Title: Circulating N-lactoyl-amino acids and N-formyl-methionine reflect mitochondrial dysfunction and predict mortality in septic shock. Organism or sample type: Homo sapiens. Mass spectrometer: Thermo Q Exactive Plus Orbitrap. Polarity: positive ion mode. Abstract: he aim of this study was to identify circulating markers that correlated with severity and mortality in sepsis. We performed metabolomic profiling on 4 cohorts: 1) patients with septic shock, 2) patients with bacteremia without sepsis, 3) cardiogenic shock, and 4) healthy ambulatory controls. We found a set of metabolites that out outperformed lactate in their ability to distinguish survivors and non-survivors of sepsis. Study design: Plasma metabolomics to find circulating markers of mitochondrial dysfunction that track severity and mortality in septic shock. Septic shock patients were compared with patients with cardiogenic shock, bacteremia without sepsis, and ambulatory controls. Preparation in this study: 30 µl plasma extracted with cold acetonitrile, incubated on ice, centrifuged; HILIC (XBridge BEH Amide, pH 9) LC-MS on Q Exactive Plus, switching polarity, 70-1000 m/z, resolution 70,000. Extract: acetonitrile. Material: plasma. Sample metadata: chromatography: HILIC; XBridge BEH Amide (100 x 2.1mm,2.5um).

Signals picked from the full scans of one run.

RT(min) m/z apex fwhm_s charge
5.12 246.109 1.9e5 10 -
5.12 329.157 1.6e5 13 -
5.12 202.956 1.6e5 13 -
5.12 228.084 1.5e5 7 -
5.12 222.043 1.4e5 7 -
5.12 502.111 1.4e5 6 -
5.12 162.022 1.3e5 9 -
5.12 388.133 1.0e5 9 -
5.12 314.084 1.0e5 6 -
5.12 95.049 9.9e4 16 -
5.14 220.118 1.5e6 6 -
5.14 289.176 1.3e6 5 -
5.14 111.055 9.5e5 9 -
5.14 316.107 8.9e5 5 -
5.14 201.087 8.9e5 6 -
5.14 133.061 8.4e5 5 -
5.14 150.077 8.1e5 6 -
5.14 115.050 7.6e5 6 -
5.14 225.047 7.4e5 14 -
5.14 221.113 7.4e5 6 -
5.14 186.076 7.1e5 6 -
5.14 144.066 5.4e5 12 -
5.14 138.055 5.3e5 7 -
5.14 119.016 4.9e5 7 -
5.14 433.121 4.4e5 5 -
5.14 454.601 3.7e5 7 2
5.14 126.055 3.5e5 9 -
5.14 275.081 3.2e5 10 -
5.14 330.092 3.1e5 9 -
5.14 298.114 2.9e5 6 -
5.14 179.043 2.9e5 5 -
5.14 158.129 2.7e5 5 -
5.14 194.048 2.4e5 7 -
5.14 87.044 2.2e5 5 -
5.14 418.156 2.1e5 13 -
5.14 206.102 2.0e5 9 -
5.14 210.073 2.0e5 9 -
5.14 113.035 1.7e5 9 -
5.14 247.059 1.7e5 15 -
5.14 96.044 1.3e5 13 -
5.14 209.092 1.2e5 12 -
5.14 115.087 1.0e5 6 -
5.16 123.055 1.5e6 6 -
5.16 161.092 1.0e6 6 -
5.16 175.071 6.8e5 7 -
5.16 150.058 5.1e5 10 -
5.16 184.072 5.0e5 6 -
5.16 158.045 4.2e5 6 -
5.16 375.139 3.3e5 5 -
5.16 238.074 3.1e5 6 -
5.16 109.029 2.8e5 9 -
5.16 380.095 2.3e5 8 -
5.16 205.131 2.3e5 6 -
5.16 133.032 1.6e5 12 -
5.16 185.103 1.6e5 10 -
5.16 95.024 1.4e5 20 -
5.16 158.081 1.1e5 17 -
5.16 226.117 9.4e4 9 -
5.18 145.050 1.4e6 9 -
5.18 318.131 1.2e6 6 -
5.18 517.063 1.2e6 5 -
5.18 393.129 1.0e6 5 -
5.18 89.042 8.2e5 9 -
5.18 163.060 8.0e5 10 -
5.18 97.028 7.2e5 10 -
5.18 127.039 6.7e5 10 -
5.18 151.070 5.5e5 8 -
5.18 249.067 4.1e5 6 -
5.18 267.134 4.0e5 6 -
5.18 328.094 3.9e5 7 -
5.18 102.045 3.4e5 9 -
5.18 365.105 3.1e5 6 -
5.18 241.572 3.1e5 12 -
5.18 203.114 3.0e5 8 -
5.18 246.134 2.7e5 7 -
5.18 169.080 2.5e5 9 -
5.18 371.125 2.4e5 7 -
5.18 334.093 2.3e5 5 -
5.18 117.055 1.7e5 6 -
5.18 337.143 1.7e5 16 -
5.18 246.145 1.6e5 8 -
5.18 196.082 1.4e5 8 -
5.18 153.066 1.2e5 20 -
5.18 429.173 1.2e5 5 -
5.18 207.066 1.2e5 9 -
5.18 392.166 1.2e5 7 -
5.20 270.156 1.5e6 8 1
5.20 477.173 1.4e6 5 -
5.20 463.157 1.4e6 5 1
5.20 244.093 1.4e6 5 -
5.20 472.218 1.3e6 5 -
5.20 162.076 1.2e6 19 -
5.20 269.074 1.1e6 5 -
5.20 132.102 1.1e6 14 -
5.20 327.068 9.4e5 6 -
5.20 195.038 8.9e5 5 -
5.20 181.071 6.6e5 6 -
5.20 317.056 5.9e5 12 1
5.20 315.082 5.6e5 5 -
5.20 194.118 5.4e5 26 -
5.20 246.170 5.3e5 6 -
5.20 217.082 5.0e5 6 -
5.20 168.096 4.9e5 9 -
5.20 235.093 4.8e5 5 -
5.20 294.100 4.4e5 9 -
5.20 291.119 4.4e5 8 -
5.20 248.090 3.3e5 8 -
5.20 120.081 3.3e5 12 -
5.20 255.108 3.2e5 6 -
5.20 145.061 3.0e5 6 -
5.20 106.050 3.0e5 7 -
5.20 84.044 3.0e5 20 -
5.20 265.079 2.8e5 6 -
5.20 85.040 2.6e5 30 -
5.20 239.106 2.2e5 9 -
5.20 339.038 2.1e5 9 -
5.20 214.119 1.9e5 9 -
5.20 201.044 1.7e5 20 -
5.20 99.044 1.5e5 10 -
5.20 129.055 1.5e5 7 -
5.20 205.097 1.3e5 13 -
5.20 345.087 1.2e5 9 -
5.20 386.146 1.2e5 6 -
5.20 146.980 1.1e5 14 -
5.20 210.078 1.1e5 10 -
5.20 214.130 1.1e5 7 -
5.20 290.124 1.0e5 14 -
5.22 266.075 1.6e6 5 -
5.22 281.113 1.3e6 5 -
5.22 145.097 8.0e5 6 -
5.22 254.088 7.8e5 6 -
5.22 272.134 7.3e5 6 -
5.22 316.083 7.1e5 6 -
5.22 574.084 5.6e5 3 -
5.22 174.070 3.0e5 6 -
5.22 390.138 2.4e5 12 -
5.22 180.069 2.1e5 10 -
5.22 261.088 1.9e5 14 -
5.22 313.101 1.9e5 6 -
5.22 74.060 1.6e5 19 -
5.22 239.064 1.6e5 6 -
5.22 260.149 1.6e5 5 -
5.22 258.119 1.5e5 9 -
5.22 223.081 1.4e5 7 -
5.24 164.092 6.6e5 11 -
5.24 208.064 1.8e5 6 -
5.24 306.106 1.7e5 13 -
5.24 307.026 1.7e5 15 -
5.24 314.135 1.5e5 5 -
5.24 430.161 1.3e5 9 -
5.24 288.087 9.2e4 7 -
5.24 170.042 8.6e4 9 -
5.25 132.077 1.6e6 5 -
5.25 302.121 1.5e6 4 -
5.25 202.082 1.5e6 5 -
5.25 366.116 1.1e6 7 -
5.25 343.064 1.1e6 5 -
5.25 350.154 1.0e6 6 -
5.25 191.103 7.8e5 6 -
5.25 271.092 6.7e5 5 -
5.25 190.107 5.7e5 7 -
5.25 280.091 5.4e5 4 -
5.25 112.051 5.1e5 5 -
5.25 156.077 3.6e5 20 -
5.25 249.085 3.4e5 9 -
5.25 241.079 3.3e5 7 -
5.25 281.100 3.3e5 6 -
5.25 208.118 3.2e5 6 -
5.25 230.077 3.1e5 6 -
5.25 169.097 2.4e5 19 -
5.25 321.082 1.4e5 5 -
5.27 205.119 1.5e6 7 1
5.27 127.050 1.1e6 6 -
5.27 343.093 8.5e5 5 -
5.27 308.141 6.6e5 5 -
5.27 334.140 6.2e5 6 -
5.27 188.092 5.4e5 9 -
5.27 102.091 4.6e5 21 -
5.27 176.092 2.8e5 9 -
5.27 258.109 2.5e5 5 -
5.27 81.045 2.1e5 16 -
5.27 302.142 2.0e5 6 -
5.27 265.105 1.9e5 7 -
5.27 136.062 1.3e5 5 -
5.27 222.080 1.3e5 7 -
5.27 216.142 1.1e5 15 -
5.27 506.124 8.1e4 5 -
5.27 256.129 7.4e4 7 -
5.29 363.140 1.1e6 5 -
5.29 187.108 8.2e5 5 -
5.29 227.103 7.3e5 5 -
5.29 245.161 6.4e5 6 -
5.29 142.086 4.9e5 5 -
5.29 337.064 4.7e5 5 -
5.29 285.156 3.9e5 5 -
5.29 213.123 3.3e5 6 -
5.29 210.062 3.2e5 5 -
5.29 504.127 2.1e5 7 -
5.29 262.129 2.0e5 6 -
5.29 170.081 1.9e5 9 -
